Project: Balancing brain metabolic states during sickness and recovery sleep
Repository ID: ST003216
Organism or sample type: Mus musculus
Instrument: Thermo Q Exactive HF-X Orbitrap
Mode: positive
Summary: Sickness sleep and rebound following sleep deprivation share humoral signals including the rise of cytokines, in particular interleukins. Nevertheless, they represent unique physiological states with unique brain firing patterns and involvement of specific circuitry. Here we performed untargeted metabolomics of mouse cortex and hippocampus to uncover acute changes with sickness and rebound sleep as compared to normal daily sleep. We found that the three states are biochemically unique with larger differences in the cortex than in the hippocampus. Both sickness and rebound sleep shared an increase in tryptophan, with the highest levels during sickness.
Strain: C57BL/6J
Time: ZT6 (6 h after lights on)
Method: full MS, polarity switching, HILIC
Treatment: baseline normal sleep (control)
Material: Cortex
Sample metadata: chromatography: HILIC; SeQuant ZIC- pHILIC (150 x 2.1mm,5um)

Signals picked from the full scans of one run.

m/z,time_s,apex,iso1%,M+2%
151.1117,554,3.7e5,-,-
389.1211,554,3.4e5,-,-
151.0964,554,3.3e5,-,-
193.1335,554,3.1e5,-,-
184.0825,555,1.0e6,-,-
395.1604,555,9.4e5,-,-
156.0419,555,9.1e5,-,-
158.1376,555,3.7e5,-,-
446.1194,555,3.6e5,-,-
124.9998,556,4.1e6,-,-
279.1182,556,4.1e6,14,-
86.0964,556,2.0e6,-,-
183.3487,556,5.6e5,-,-
184.8014,556,5.5e5,-,-
304.2476,556,3.4e5,-,-
74.0236,557,5.2e6,-,-
185.0703,557,2.3e6,-,-
134.0569,557,2.2e6,-,-
399.1287,557,1.5e6,-,-
423.0741,557,1.2e6,-,-
245.1130,557,8.4e5,-,-
323.1079,557,6.0e5,-,-
176.0510,558,5.7e6,11,-
176.0485,558,2.7e6,-,-
176.0472,558,1.1e6,-,-
111.0552,558,5.7e5,-,-
183.3492,558,5.0e5,-,-
359.1208,558,4.5e5,-,-
476.1600,558,3.3e5,-,-
134.0570,559,3.7e6,-,-
144.0654,559,3.3e6,-,-
184.0545,559,2.2e6,-,-
176.7365,559,9.2e5,-,-
175.3781,559,8.5e5,-,-
166.0975,559,6.2e5,-,-
134.0512,559,5.0e5,-,-
134.0164,559,5.0e5,-,-
488.3939,559,4.5e5,-,-
98.0236,560,5.4e6,-,-
431.1184,560,5.1e6,-,-
